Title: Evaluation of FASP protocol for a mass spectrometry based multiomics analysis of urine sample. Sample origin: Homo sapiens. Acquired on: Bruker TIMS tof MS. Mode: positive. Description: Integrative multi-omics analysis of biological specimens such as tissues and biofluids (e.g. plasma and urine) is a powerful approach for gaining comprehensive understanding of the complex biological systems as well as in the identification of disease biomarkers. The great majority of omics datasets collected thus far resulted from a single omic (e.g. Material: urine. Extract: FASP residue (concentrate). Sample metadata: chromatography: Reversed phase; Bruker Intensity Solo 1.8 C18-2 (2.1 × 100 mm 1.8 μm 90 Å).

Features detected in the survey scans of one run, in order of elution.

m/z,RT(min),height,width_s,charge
174.1224,3.49,8.8e3,16,-
365.1713,3.49,8.0e3,19,1
166.0486,3.49,4.9e3,26,-
275.1217,3.51,6.7e3,23,-
327.0772,3.51,3.0e3,25,1
408.1947,3.51,2.5e3,16,1
167.0544,3.52,2.6e3,18,-
130.0489,3.52,2.4e3,19,-
182.0660,3.53,8.7e3,16,-
168.1119,3.54,6.6e3,13,1
261.0962,3.54,2.9e3,13,-
227.0758,3.55,9.5e3,19,1
301.1562,3.56,9.3e3,10,1
181.0707,3.56,5.3e3,21,-
359.1058,3.56,4.5e3,21,-
185.0655,3.57,9.9e3,20,-
301.0830,3.57,2.3e3,21,-
157.0708,3.58,4.7e3,20,-
114.0652,3.58,2.4e3,8,-
182.1274,3.59,8.7e3,18,1
148.0381,3.60,6.9e3,23,1
210.0741,3.60,2.5e3,9,-
241.1277,3.61,2.2e3,15,-
342.0793,3.63,2.8e3,26,-
325.0725,3.63,2.1e3,21,-
283.1379,3.67,2.5e3,9,-
238.1531,3.70,9.6e3,9,1
330.1159,3.70,4.6e3,19,-
499.1124,3.71,1.1e4,21,1
601.2706,3.71,5.4e3,19,2
164.0727,3.73,4.2e3,10,1
303.0667,3.73,4.0e3,18,-
236.1123,3.75,4.7e3,7,1
145.0483,3.76,8.8e3,22,-
378.1362,3.77,6.1e3,19,1
85.0279,3.77,3.3e3,11,-
259.0904,3.78,6.1e3,18,-
321.0792,3.78,5.3e3,20,-
241.0801,3.78,2.9e3,12,-
343.0605,3.79,4.1e3,20,-
159.0641,3.79,3.0e3,8,-
60.0803,3.79,2.8e3,7,-
238.0915,3.79,2.4e3,17,-
385.1257,3.80,6.0e3,10,1
374.1275,3.81,4.8e3,18,-
167.0690,3.81,4.2e3,18,-
383.0918,3.83,3.2e3,14,-
515.2055,3.84,4.8e3,6,-
112.0495,3.85,8.5e3,12,1
258.1065,3.86,1.1e4,9,1
187.1062,3.91,2.9e3,16,-
289.1474,3.95,3.5e3,14,1
233.1113,3.95,7.9e3,21,-
226.1532,3.98,3.4e3,6,-
422.2099,3.98,2.2e3,11,-
215.1010,4.03,2.8e3,20,-
196.0953,4.06,2.7e3,16,-
267.1318,4.14,1.1e4,15,1
287.0850,4.14,8.7e3,24,-
412.1206,4.14,2.8e3,17,-
347.1897,4.16,2.1e3,12,-
174.1223,4.18,1.0e4,16,-
442.1029,4.19,4.7e3,25,-
263.0851,4.20,4.8e3,20,-
402.1110,4.21,4.1e3,23,-
421.1246,4.22,3.6e3,24,1
245.0747,4.26,2.8e3,32,-
165.0533,4.27,2.4e3,28,-
523.0645,4.28,7.4e3,22,1
263.0389,4.28,7.3e3,31,-
284.0176,4.28,4.9e3,25,1
602.2561,4.28,4.4e3,5,-
602.0051,4.28,3.6e3,6,2
221.0626,4.28,2.2e3,33,-
367.1760,4.28,2.2e3,4,-
182.0796,4.29,8.7e3,33,-
443.1078,4.29,4.8e3,23,1
136.0745,4.29,4.6e3,20,-
245.0094,4.30,2.4e3,15,-
264.0327,4.34,3.3e3,31,-
185.0905,4.34,2.9e3,27,-
465.2108,4.35,3.0e3,5,3
130.0639,4.38,5.7e3,17,-
199.0809,4.39,7.6e3,26,-
483.5669,4.39,5.0e3,5,3
217.0686,4.39,2.5e3,5,-
484.2182,4.40,1.1e4,4,3
363.1775,4.40,7.8e3,3,-
175.0852,4.40,7.4e3,19,-
362.9270,4.40,7.1e3,4,2
395.1872,4.40,2.9e3,3,2
158.0587,4.40,2.4e3,18,-
725.8238,4.41,5.8e3,5,2
157.0746,4.41,3.6e3,15,-
390.6849,4.41,3.5e3,4,2
526.5807,4.41,3.2e3,4,3
390.9357,4.41,2.3e3,2,-
734.3311,4.43,5.7e3,3,2
204.0846,4.43,4.7e3,22,-
201.0199,4.43,2.8e3,15,-
218.0463,4.44,3.5e3,17,-
406.1379,4.44,2.3e3,3,3
476.5471,4.44,3.6e3,3,3
528.8998,4.44,3.2e3,3,3
735.8268,4.44,3.0e3,4,2
960.6696,4.45,3.2e3,6,3
342.1157,4.45,2.9e3,9,1
495.5545,4.46,3.2e3,3,3
492.1984,4.46,2.9e3,7,1
601.7637,4.46,2.5e3,5,2
230.1118,4.47,3.0e3,6,-
466.4589,4.48,6.1e3,3,-
466.2077,4.48,6.0e3,4,2
234.0412,4.48,3.0e3,14,-
402.1770,4.48,2.2e3,4,-
217.0151,4.48,2.1e3,7,-
521.9007,4.49,5.9e3,4,3
621.2749,4.49,4.7e3,3,3
366.1363,4.49,3.6e3,13,-
604.2628,4.49,2.5e3,3,-
553.8624,4.49,2.3e3,5,3
762.8415,4.50,1.2e4,3,2
344.1310,4.50,3.0e3,5,-
284.0965,4.50,2.2e3,6,-
168.0619,4.51,3.4e3,9,-
195.0748,4.51,3.4e3,9,-
86.0594,4.51,2.7e3,10,-
265.0835,4.51,2.7e3,10,-
548.2502,4.51,2.5e3,6,1
369.0390,4.51,2.4e3,17,-
403.1843,4.51,2.2e3,6,2
205.0514,4.52,1.1e4,5,1
550.9107,4.52,6.3e3,4,3
260.0568,4.52,4.7e3,10,1
127.0377,4.52,2.9e3,10,-
85.0278,4.53,5.9e3,10,-
218.0794,4.53,5.7e3,7,1
457.4484,4.53,3.7e3,5,2
283.1377,4.53,3.5e3,8,1
609.5967,4.53,2.8e3,3,3
142.0851,4.53,2.7e3,9,-
715.6135,4.53,2.7e3,3,3
743.8352,4.53,2.5e3,4,2
182.1273,4.53,2.2e3,6,-
472.4562,4.54,8.5e3,3,-
496.2257,4.54,5.2e3,4,3
457.6999,4.54,3.6e3,3,-
790.6137,4.54,2.7e3,7,3
526.1229,4.54,2.6e3,6,-
1185.4169,4.54,2.3e3,9,-
212.1013,4.55,6.5e3,11,1
347.1530,4.55,5.2e3,9,-
270.1537,4.55,5.2e3,5,-
229.1716,4.55,3.7e3,10,-
433.1416,4.55,2.2e3,6,-
603.6037,4.56,6.0e3,4,3
536.2384,4.56,5.1e3,3,-
453.2053,4.56,4.0e3,5,2
513.2268,4.56,2.8e3,6,3
248.1005,4.56,2.8e3,4,-
1039.8714,4.56,2.2e3,8,2
136.0606,4.57,1.1e4,6,-
351.6625,4.57,4.7e3,7,-
452.9548,4.57,4.4e3,4,2
352.1616,4.57,3.4e3,5,-
116.0695,4.57,3.1e3,14,-
549.5868,4.57,2.7e3,5,3
420.1940,4.57,2.7e3,6,-
910.8957,4.57,2.6e3,5,2
1185.9194,4.57,2.1e3,10,2
509.7248,4.58,5.7e3,4,2
578.2621,4.58,4.3e3,3,2
75.0436,4.58,2.6e3,18,-
512.1934,4.58,2.6e3,14,-
316.0939,4.59,6.0e3,6,1
250.0721,4.59,3.3e3,5,-
657.2294,4.59,3.2e3,15,-
513.1281,4.59,3.0e3,5,1
557.5626,4.59,2.7e3,4,3
322.6633,4.59,2.3e3,3,2
254.1587,4.59,2.2e3,6,-
571.7568,4.60,5.4e3,4,2
332.1426,4.60,4.5e3,12,1
295.1202,4.60,3.7e3,7,1
386.1092,4.60,2.8e3,5,1
265.1273,4.60,2.5e3,4,-
675.6418,4.60,2.4e3,2,-
507.2325,4.60,2.1e3,3,-
535.7425,4.61,8.6e3,3,-
535.4934,4.61,7.0e3,4,2
571.5059,4.61,6.1e3,3,2
139.0489,4.61,5.4e3,5,-
302.1322,4.61,4.3e3,9,-
423.1819,4.61,4.1e3,3,2
761.6727,4.61,2.1e3,3,3
271.0903,4.62,1.0e4,6,1
756.3406,4.62,7.5e3,4,3
568.2599,4.62,6.9e3,4,-
713.6549,4.62,3.8e3,3,3
582.0132,4.62,2.8e3,4,2
214.1420,4.62,2.5e3,6,-
620.9390,4.62,2.4e3,3,3
561.9428,4.62,2.3e3,4,3
582.2606,4.62,2.3e3,3,-
735.8378,4.63,5.0e3,5,2
148.0590,4.63,4.6e3,7,-
454.1519,4.63,3.5e3,7,-
320.1428,4.63,3.3e3,9,-
664.2878,4.63,2.6e3,6,2
542.1672,4.63,2.2e3,4,-
274.0898,4.63,9.6e3,10,1
490.8942,4.63,7.4e3,4,3
445.0874,4.63,4.3e3,5,1
873.3383,4.63,2.9e3,10,-
582.7196,4.63,2.7e3,5,2
449.7180,4.63,2.7e3,3,2
543.2297,4.63,2.6e3,3,3
334.0855,4.63,2.2e3,7,-
435.2054,4.64,7.4e3,3,2
869.8827,4.64,6.8e3,3,2
230.1115,4.64,4.2e3,7,-
300.0736,4.64,3.5e3,5,-
569.7661,4.64,2.8e3,3,2
711.2871,4.64,2.6e3,6,1
542.7422,4.64,2.6e3,3,-
606.7727,4.64,2.6e3,3,2
167.0549,4.64,2.2e3,3,-
599.2644,4.65,6.1e3,5,3
249.0519,4.65,5.9e3,9,1
448.1524,4.65,4.0e3,5,1
203.0468,4.65,3.5e3,10,-
314.1311,4.65,2.4e3,11,-
812.8610,4.66,1.2e4,5,2
504.9771,4.66,6.9e3,4,-
504.7260,4.66,6.4e3,4,2
595.2764,4.66,4.7e3,5,2
898.3932,4.66,2.9e3,4,2
476.6238,4.66,2.7e3,4,-
489.2624,4.66,2.5e3,4,-
322.1413,4.66,2.4e3,6,-
343.0605,4.67,1.0e4,8,1
672.6322,4.67,7.9e3,4,3
60.0804,4.67,4.3e3,8,-
595.5277,4.67,3.9e3,5,2
520.4900,4.67,3.9e3,5,-
520.2391,4.67,2.9e3,5,2
693.3164,4.67,2.9e3,4,3
646.0376,4.67,2.9e3,3,2
646.2872,4.67,2.5e3,4,-
516.2259,4.67,2.5e3,5,-
521.2371,4.67,2.5e3,3,2
522.7364,4.68,1.1e4,4,2
227.0532,4.68,7.9e3,5,1
209.0428,4.68,7.6e3,5,1
642.0394,4.68,4.2e3,4,2
603.2578,4.68,3.8e3,4,1
719.9897,4.68,2.7e3,4,3
150.0901,4.68,2.7e3,4,-
581.2609,4.68,2.5e3,9,-
438.1042,4.69,8.0e3,11,1
642.2889,4.69,4.7e3,5,2
855.7161,4.69,3.1e3,3,3
540.4956,4.69,2.8e3,3,-
540.2444,4.69,2.7e3,4,2
199.1061,4.70,6.8e3,6,-
240.0340,4.70,6.4e3,6,-
259.0728,4.70,4.3e3,6,-
332.0887,4.70,3.7e3,6,-
157.0958,4.70,3.3e3,6,-
110.0593,4.70,2.7e3,7,-
67.0410,4.70,2.1e3,8,-
130.0486,4.71,9.6e3,8,-
252.1072,4.71,9.4e3,5,1
112.0747,4.71,9.3e3,5,-
244.1520,4.71,8.2e3,4,-
316.1104,4.71,5.3e3,5,-
175.1063,4.71,5.0e3,8,-
308.1499,4.71,4.1e3,5,-
80.0489,4.71,4.0e3,9,-
187.1061,4.71,4.0e3,9,-
53.0383,4.71,3.3e3,6,-
292.1996,4.71,2.7e3,3,-
563.5124,4.71,2.7e3,4,-
88.0388,4.72,8.3e3,9,-
84.0438,4.72,4.0e3,7,-
152.0304,4.72,2.4e3,8,-
122.0254,4.72,2.3e3,14,-
164.0803,4.72,2.3e3,4,-
152.0554,4.73,8.7e3,5,-
242.0437,4.73,4.1e3,7,-
294.1787,4.73,2.5e3,9,-
314.0780,4.73,2.5e3,6,-
314.1220,4.73,2.4e3,6,-
289.0834,4.73,2.2e3,8,-
517.2492,4.74,9.2e3,3,2
284.0967,4.74,5.3e3,4,-
224.1264,4.74,5.2e3,5,-
395.6845,4.74,4.7e3,3,2
276.1419,4.74,4.4e3,6,-
330.5057,4.74,3.4e3,4,3
584.9280,4.74,2.4e3,7,-
315.8426,4.74,2.3e3,3,-
283.1270,4.74,2.2e3,7,-
220.0620,4.75,1.1e4,7,1
269.0857,4.75,7.7e3,5,-
345.1692,4.75,5.6e3,3,3
301.1370,4.75,5.0e3,6,-
310.1733,4.75,3.9e3,10,1
42.0336,4.75,3.2e3,10,-
342.1153,4.75,3.2e3,8,1
536.1678,4.75,2.7e3,5,-
343.0853,4.75,2.3e3,6,-
440.7552,4.75,2.3e3,4,2
177.1008,4.75,2.1e3,8,-
736.8258,4.76,9.2e3,4,2
302.2049,4.76,9.0e3,4,1
402.1724,4.76,4.7e3,5,1
251.1480,4.76,3.8e3,5,-
223.1062,4.76,3.4e3,5,-
217.1529,4.76,2.9e3,5,-
140.0442,4.76,2.9e3,5,-
213.1216,4.76,2.7e3,7,-
456.2045,4.76,2.6e3,7,1
169.1322,4.76,2.5e3,6,-
750.8312,4.76,2.2e3,5,-
548.9989,4.76,2.2e3,3,2
636.2729,4.76,2.1e3,5,2
589.6626,4.77,7.5e3,4,-
173.0542,4.77,6.4e3,8,-
736.5748,4.77,5.5e3,4,2
118.0851,4.77,4.4e3,8,-
601.0663,4.77,3.8e3,3,-
264.0878,4.77,3.8e3,8,-
584.5940,4.77,3.5e3,5,-
751.0806,4.77,3.1e3,3,2
590.0628,4.77,2.7e3,4,-
567.2634,4.77,2.6e3,5,2
243.0955,4.77,2.6e3,8,-
590.2635,4.77,2.2e3,3,-
601.2676,4.77,2.2e3,4,-
603.8696,4.78,8.1e3,5,-
604.0701,4.78,7.2e3,5,-
195.1113,4.78,7.0e3,5,1
754.3340,4.78,6.7e3,5,2
604.2699,4.78,5.1e3,4,-
589.8633,4.78,4.9e3,4,-
589.4618,4.78,4.1e3,4,-
547.1346,4.78,3.9e3,3,-
483.1173,4.78,3.8e3,5,1
187.0562,4.78,3.4e3,8,-
567.0131,4.78,2.3e3,5,-
754.5854,4.79,1.0e4,4,2
226.1167,4.79,7.1e3,8,-
603.6687,4.79,6.7e3,4,-
365.0923,4.79,5.1e3,3,-
755.9979,4.79,5.1e3,4,3
196.1427,4.79,4.2e3,6,-
316.0955,4.79,3.7e3,7,-
240.0846,4.79,3.3e3,6,-
148.0380,4.79,2.9e3,7,-
212.0898,4.80,6.4e3,5,-
297.1422,4.80,5.0e3,8,-
244.1272,4.80,4.6e3,6,-
348.1371,4.80,4.2e3,9,-
195.0637,4.80,3.5e3,5,-
849.8615,4.80,3.0e3,5,2
358.1465,4.80,2.6e3,10,-
482.8663,4.80,2.5e3,4,3
298.0390,4.80,2.4e3,6,-
559.5117,4.80,2.4e3,9,-
643.7895,4.80,2.3e3,5,2
811.3462,4.80,2.1e3,4,3
508.1268,4.81,9.1e3,4,1
125.0696,4.81,4.3e3,6,-
303.1887,4.81,4.2e3,4,-
56.0491,4.81,3.6e3,15,-
254.1094,4.82,9.9e3,6,1
150.0540,4.82,7.1e3,5,-
651.1611,4.82,6.5e3,4,1
162.0205,4.82,6.2e3,9,-
783.3310,4.82,5.9e3,5,2
348.0661,4.82,4.6e3,6,-
181.0959,4.82,3.0e3,7,-
60.0438,4.82,2.9e3,5,-
197.0903,4.82,2.2e3,6,-
504.1890,4.83,1.2e4,4,1
128.0694,4.83,8.0e3,6,-
301.1728,4.83,7.6e3,4,1
173.0907,4.83,6.6e3,6,-
243.0704,4.83,6.5e3,4,1
672.2978,4.83,5.2e3,4,3
127.0856,4.83,3.6e3,6,-
631.9555,4.83,3.6e3,7,-
58.0647,4.83,3.1e3,7,-
61.0392,4.83,2.6e3,9,-
160.0955,4.83,2.2e3,7,-
642.8852,4.84,8.9e3,4,-
643.4874,4.84,8.7e3,4,-
688.9766,4.84,8.4e3,5,3
265.0831,4.84,6.4e3,8,1
